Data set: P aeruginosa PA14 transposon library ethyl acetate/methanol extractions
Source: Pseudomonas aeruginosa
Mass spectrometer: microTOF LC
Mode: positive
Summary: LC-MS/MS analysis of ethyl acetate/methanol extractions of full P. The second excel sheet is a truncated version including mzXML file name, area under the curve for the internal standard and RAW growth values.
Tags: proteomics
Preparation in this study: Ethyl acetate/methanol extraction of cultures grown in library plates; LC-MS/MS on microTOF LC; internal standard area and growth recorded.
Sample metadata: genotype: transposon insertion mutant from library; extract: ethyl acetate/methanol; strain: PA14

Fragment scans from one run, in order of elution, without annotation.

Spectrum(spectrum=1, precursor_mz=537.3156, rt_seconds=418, ions={
    147.070: 82,
    172.118: 64,
    251.284: 66,
    253.167: 59,
    257.240: 66,
    259.186: 55,
    260.172: 48,
    280.692: 93,
    286.175: 100,
    366.206: 48,
    393.344: 50,
    421.961: 55,
    461.375: 52,
    535.377: 52
})

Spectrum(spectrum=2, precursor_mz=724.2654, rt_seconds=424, ions={
    241.195: 6,
    319.153: 5,
    359.049: 8,
    361.039: 5,
    399.079: 4,
    415.107: 6,
    597.286: 5,
    627.161: 5,
    667.207: 14,
    668.208: 7,
    683.231: 100,
    684.238: 27,
    685.230: 35,
    686.233: 13
})

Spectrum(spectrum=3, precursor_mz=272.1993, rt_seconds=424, ions={
    147.070: 18,
    159.066: 33,
    172.075: 39,
    175.063: 10,
    183.082: 9,
    184.080: 29,
    185.086: 9,
    186.078: 13,
    187.062: 11,
    198.091: 14,
    200.052: 12,
    202.086: 10,
    270.183: 65,
    272.195: 100
})

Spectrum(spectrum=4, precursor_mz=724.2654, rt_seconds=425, ions={
    333.025: 4,
    359.040: 5,
    399.079: 6,
    401.077: 5,
    415.110: 4,
    417.107: 3,
    433.119: 5,
    667.198: 14,
    668.200: 5,
    669.200: 4,
    683.232: 100,
    684.233: 38,
    685.228: 48,
    686.232: 17
})

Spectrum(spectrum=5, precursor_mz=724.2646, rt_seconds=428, ions={
    333.035: 4,
    359.045: 7,
    399.071: 4,
    415.109: 9,
    433.112: 5,
    434.118: 4,
    667.190: 17,
    668.201: 6,
    669.190: 5,
    683.230: 100,
    684.231: 23,
    685.229: 33,
    686.234: 10,
    721.343: 4
})

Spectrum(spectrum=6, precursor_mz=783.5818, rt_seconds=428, ions={
    195.008: 5,
    247.247: 5,
    277.178: 6,
    301.135: 7,
    393.296: 100,
    394.300: 21,
    395.307: 6,
    413.266: 42,
    414.260: 29,
    415.211: 6,
    485.265: 6,
    491.054: 7,
    779.571: 6,
    780.576: 6
})

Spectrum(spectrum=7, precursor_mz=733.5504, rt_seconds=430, ions={
    123.049: 47,
    260.163: 65,
    261.169: 100,
    272.160: 60,
    275.176: 47,
    276.181: 47,
    284.215: 49,
    393.300: 95,
    394.298: 51,
    413.261: 53,
    433.123: 42,
    481.272: 45,
    487.416: 45,
    503.304: 65
})

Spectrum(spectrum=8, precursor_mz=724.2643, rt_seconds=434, ions={
    159.079: 6,
    288.193: 6,
    314.212: 6,
    359.049: 7,
    361.047: 10,
    415.116: 15,
    493.159: 12,
    669.195: 7,
    683.236: 100,
    684.245: 37,
    685.233: 42,
    685.444: 16,
    686.231: 7,
    686.420: 7
})

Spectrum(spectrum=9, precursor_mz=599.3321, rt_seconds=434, ions={
    86.042: 17,
    125.130: 19,
    193.198: 16,
    195.125: 17,
    221.136: 18,
    260.167: 97,
    261.160: 28,
    262.171: 32,
    286.166: 19,
    288.191: 26,
    313.328: 19,
    314.209: 20,
    378.345: 22,
    599.330: 100
})

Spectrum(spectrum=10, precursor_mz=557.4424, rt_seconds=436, ions={
    122.097: 10,
    205.197: 8,
    209.087: 7,
    221.098: 7,
    272.154: 7,
    273.235: 7,
    288.196: 15,
    302.180: 7,
    305.168: 7,
    312.291: 8,
    338.325: 9,
    449.419: 7,
    554.370: 7,
    557.436: 100
})

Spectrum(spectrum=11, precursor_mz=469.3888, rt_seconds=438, ions={
    116.059: 13,
    128.142: 6,
    151.007: 7,
    172.117: 29,
    177.163: 7,
    199.152: 10,
    208.083: 7,
    258.150: 9,
    286.042: 11,
    356.152: 7,
    466.354: 8,
    467.378: 10,
    467.805: 7,
    469.383: 100
})

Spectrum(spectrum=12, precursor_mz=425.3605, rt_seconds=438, ions={
    81.067: 8,
    125.137: 7,
    172.107: 8,
    224.055: 5,
    229.150: 5,
    230.164: 5,
    284.206: 7,
    294.943: 5,
    407.295: 10,
    423.206: 5,
    423.317: 11,
    425.360: 100
})

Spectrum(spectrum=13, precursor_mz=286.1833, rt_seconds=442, ions={
    133.052: 7,
    146.062: 14,
    147.073: 5,
    174.058: 12,
    175.064: 61,
    176.069: 8,
    186.057: 73,
    187.065: 7,
    188.075: 16,
    189.077: 10,
    200.070: 7,
    201.078: 5,
    202.094: 7,
    286.184: 100
})

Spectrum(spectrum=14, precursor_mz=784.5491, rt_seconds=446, ions={
    122.098: 100,
    123.096: 27,
    124.089: 4,
    248.180: 3,
    251.050: 3,
    439.215: 4,
    440.204: 4,
    495.268: 11,
    551.330: 6,
    552.323: 8,
    607.382: 7,
    608.385: 3,
    663.437: 5,
    782.890: 4
})

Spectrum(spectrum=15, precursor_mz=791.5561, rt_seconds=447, ions={
    124.085: 10,
    129.102: 100,
    130.104: 8,
    130.160: 74,
    131.160: 22,
    133.109: 8,
    219.167: 6,
    495.279: 18,
    496.269: 7,
    551.344: 11,
    570.425: 9,
    663.441: 4,
    664.469: 6,
    685.439: 10
})

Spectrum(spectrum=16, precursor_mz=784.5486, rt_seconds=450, ions={
    118.123: 3,
    122.098: 100,
    123.096: 14,
    124.087: 10,
    390.205: 3,
    439.197: 12,
    495.272: 3,
    536.501: 2,
    551.348: 9,
    607.393: 6,
    608.398: 3,
    663.448: 4,
    664.467: 4,
    781.546: 2
})

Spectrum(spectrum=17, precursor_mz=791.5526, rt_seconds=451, ions={
    101.080: 5,
    122.101: 5,
    123.093: 12,
    124.089: 5,
    129.104: 100,
    130.162: 37,
    131.164: 12,
    164.929: 4,
    274.059: 4,
    349.295: 4,
    440.227: 4,
    496.280: 5,
    608.388: 8,
    789.478: 4
})

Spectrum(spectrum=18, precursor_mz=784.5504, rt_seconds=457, ions={
    118.122: 3,
    122.040: 3,
    122.097: 100,
    123.096: 14,
    124.089: 11,
    357.152: 4,
    411.139: 4,
    439.209: 3,
    454.325: 3,
    495.272: 5,
    496.254: 3,
    550.377: 3,
    607.385: 4,
    640.413: 3
})

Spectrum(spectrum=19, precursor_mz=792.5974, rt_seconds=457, ions={
    124.091: 11,
    129.104: 54,
    130.109: 8,
    130.160: 100,
    131.165: 8,
    188.076: 6,
    259.156: 8,
    261.160: 8,
    287.191: 8,
    334.235: 6,
    382.947: 5,
    664.459: 6,
    685.456: 9,
    686.441: 10
})

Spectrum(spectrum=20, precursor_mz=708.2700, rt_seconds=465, ions={
    317.040: 6,
    333.056: 12,
    433.116: 8,
    595.155: 5,
    611.168: 5,
    651.206: 10,
    652.207: 11,
    653.198: 7,
    667.236: 100,
    668.236: 29,
    669.232: 44,
    670.242: 17,
    685.244: 8,
    687.247: 5
})

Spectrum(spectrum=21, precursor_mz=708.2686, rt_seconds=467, ions={
    255.119: 9,
    299.026: 14,
    317.035: 10,
    333.055: 8,
    433.128: 12,
    607.393: 8,
    635.177: 11,
    651.211: 27,
    653.212: 10,
    654.228: 11,
    667.238: 100,
    668.236: 32,
    669.238: 57,
    670.248: 10
})

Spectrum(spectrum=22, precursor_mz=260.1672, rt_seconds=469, ions={
    118.067: 8,
    134.054: 8,
    146.062: 18,
    147.066: 8,
    159.071: 5,
    161.055: 7,
    175.065: 46,
    176.076: 12,
    177.062: 6,
    186.056: 19,
    188.069: 19,
    258.162: 5,
    260.168: 100
})

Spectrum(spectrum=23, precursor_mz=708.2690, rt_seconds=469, ions={
    233.115: 10,
    317.033: 13,
    333.080: 21,
    343.871: 10,
    417.106: 10,
    651.222: 28,
    652.209: 10,
    653.196: 13,
    667.240: 100,
    668.245: 29,
    669.235: 37,
    670.243: 20,
    685.244: 14,
    686.248: 7
})

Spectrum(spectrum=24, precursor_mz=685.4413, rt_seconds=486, ions={
    102.126: 84,
    106.067: 67,
    129.103: 53,
    225.048: 56,
    239.097: 51,
    265.955: 56,
    311.298: 100,
    334.197: 49,
    357.137: 62,
    361.027: 47,
    431.082: 56,
    505.380: 73,
    531.399: 53,
    683.431: 51
})
